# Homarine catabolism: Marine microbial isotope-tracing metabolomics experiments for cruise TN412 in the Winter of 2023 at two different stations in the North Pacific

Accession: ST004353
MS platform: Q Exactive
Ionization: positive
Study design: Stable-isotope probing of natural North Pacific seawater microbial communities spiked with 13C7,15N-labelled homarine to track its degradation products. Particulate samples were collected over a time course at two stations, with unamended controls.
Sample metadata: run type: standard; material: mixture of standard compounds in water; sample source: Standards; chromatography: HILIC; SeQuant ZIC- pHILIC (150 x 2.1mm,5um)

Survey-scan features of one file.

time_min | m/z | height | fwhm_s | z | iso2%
15.78 | 398.968 | 2.5e4 | 9 | - | -
15.78 | 222.112 | 2.4e4 | 87 | - | -
15.78 | 259.008 | 2.3e4 | 48 | - | -
15.78 | 183.035 | 2.1e4 | 6 | - | -
15.79 | 279.001 | 4.1e4 | 45 | - | -
15.79 | 142.048 | 2.5e4 | 6 | - | -
15.79 | 156.991 | 2.4e4 | 73 | - | -
15.82 | 195.974 | 2.6e4 | 33 | - | -
15.82 | 605.892 | 2.4e4 | 34 | - | -
15.82 | 354.978 | 2.2e4 | 27 | - | -
15.84 | 94.546 | 1.1e5 | 7 | - | -
15.84 | 93.022 | 8.4e4 | 175 | - | -
15.84 | 240.986 | 2.1e4 | 13 | - | -
15.85 | 240.998 | 2.7e4 | 49 | - | -
15.85 | 640.045 | 2.5e4 | 14 | - | -
15.85 | 438.998 | 2.4e4 | 38 | - | -
15.85 | 396.037 | 2.3e4 | 14 | - | -
15.85 | 163.033 | 2.2e4 | 34 | - | -
15.85 | 626.909 | 2.1e4 | 31 | - | -
15.87 | 221.023 | 4.2e4 | 39 | - | -
15.87 | 165.064 | 3.4e4 | 19 | - | -
15.87 | 153.091 | 2.2e4 | 6 | - | -
15.89 | 439.995 | 2.9e4 | 34 | - | -
15.89 | 143.011 | 2.4e4 | 7 | - | -
15.89 | 108.081 | 2.3e4 | 38 | - | -
15.89 | 126.035 | 2.2e4 | 27 | - | -
15.90 | 101.028 | 2.7e4 | 7 | - | -
15.90 | 232.984 | 2.4e4 | 38 | - | -
15.90 | 172.153 | 2.3e4 | 53 | - | -
15.92 | 200.042 | 6.6e4 | 67 | - | -
15.93 | 201.039 | 7.5e4 | 68 | - | -
15.93 | 114.119 | 5.2e4 | 74 | - | -
15.93 | 543.941 | 2.9e4 | 40 | - | -
15.93 | 182.077 | 2.8e4 | 50 | - | -
15.93 | 650.884 | 2.4e4 | 18 | - | -
15.93 | 496.917 | 2.4e4 | 30 | - | -
15.96 | 77.039 | 3.7e4 | 15 | - | -
15.96 | 273.003 | 2.8e4 | 11 | - | -
15.96 | 181.122 | 2.8e4 | 122 | - | -
15.96 | 60.082 | 2.4e4 | 29 | - | -
16.02 | 111.056 | 5.2e4 | 19 | - | -
16.02 | 159.022 | 4.8e4 | 8 | - | -
16.02 | 60.058 | 4.8e4 | 16 | - | -
16.02 | 83.018 | 3.4e4 | 21 | - | -
16.02 | 120.056 | 3.1e4 | 23 | - | -
16.02 | 85.051 | 2.0e4 | 8 | - | -
16.04 | 102.034 | 3.7e4 | 53 | - | -
16.04 | 96.056 | 3.6e4 | 9 | - | -
16.04 | 324.077 | 3.3e4 | 51 | - | -
16.04 | 84.056 | 2.4e4 | 9 | - | -
16.04 | 101.028 | 2.4e4 | 16 | - | -
16.04 | 400.244 | 2.2e4 | 9 | - | -
16.04 | 455.962 | 2.1e4 | 10 | - | -
16.06 | 113.108 | 7.9e4 | 161 | - | -
16.06 | 96.045 | 5.2e4 | 14 | - | -
16.06 | 97.040 | 4.7e4 | 13 | - | -
16.06 | 280.002 | 2.5e4 | 38 | - | -
16.06 | 106.066 | 2.3e4 | 7 | - | -
16.07 | 213.077 | 2.7e4 | 13 | - | -
16.07 | 69.045 | 2.6e4 | 16 | - | -
16.07 | 353.981 | 2.1e4 | 8 | - | -
16.09 | 77.039 | 5.2e4 | 10 | - | -
16.09 | 141.091 | 2.3e4 | 49 | - | -
16.09 | 156.983 | 2.2e4 | 52 | - | -
16.09 | 125.107 | 2.1e4 | 13 | - | -
16.09 | 219.989 | 2.0e4 | 51 | - | -
16.10 | 107.086 | 3.2e4 | 9 | - | -
16.10 | 626.908 | 2.1e4 | 6 | - | -
16.10 | 355.934 | 2.1e4 | 20 | - | -
16.12 | 100.112 | 7.5e4 | 237 | - | -
16.12 | 475.934 | 2.3e4 | 19 | - | -
16.12 | 195.088 | 2.3e4 | 11 | - | -
16.13 | 94.546 | 9.3e4 | 27 | - | -
16.13 | 500.949 | 3.4e4 | 58 | - | -
16.13 | 171.138 | 2.8e4 | 72 | - | -
16.13 | 183.033 | 2.1e4 | 28 | - | -
16.13 | 142.123 | 2.1e4 | 12 | - | -
16.15 | 70.066 | 8.6e4 | 26 | - | -
16.15 | 744.082 | 2.7e4 | 24 | - | -
16.15 | 125.096 | 2.1e4 | 26 | - | -
16.17 | 142.086 | 2.8e4 | 37 | - | -
16.18 | 127.075 | 2.6e4 | 33 | - | -
16.20 | 542.940 | 4.1e4 | 21 | - | -
16.20 | 397.971 | 3.2e4 | 9 | - | -
16.20 | 398.968 | 2.5e4 | 40 | - | -
16.20 | 101.985 | 2.1e4 | 7 | - | -
16.21 | 83.039 | 2.3e4 | 14 | - | -
16.21 | 396.037 | 2.1e4 | 29 | - | -
16.23 | 257.267 | 3.8e4 | 13 | - | -
16.23 | 319.114 | 3.3e4 | 53 | - | -
16.23 | 320.109 | 2.9e4 | 14 | - | -
16.23 | 456.959 | 2.3e4 | 15 | - | -
16.23 | 280.002 | 2.3e4 | 19 | - | -
16.24 | 77.039 | 5.7e4 | 16 | - | -
16.24 | 101.028 | 3.3e4 | 18 | - | -
16.26 | 94.546 | 9.9e4 | 15 | - | -
16.26 | 271.008 | 4.5e4 | 106 | - | -
16.26 | 151.097 | 3.0e4 | 22 | - | -
16.26 | 523.895 | 2.5e4 | 63 | - | -
16.28 | 211.169 | 2.7e4 | 13 | - | -
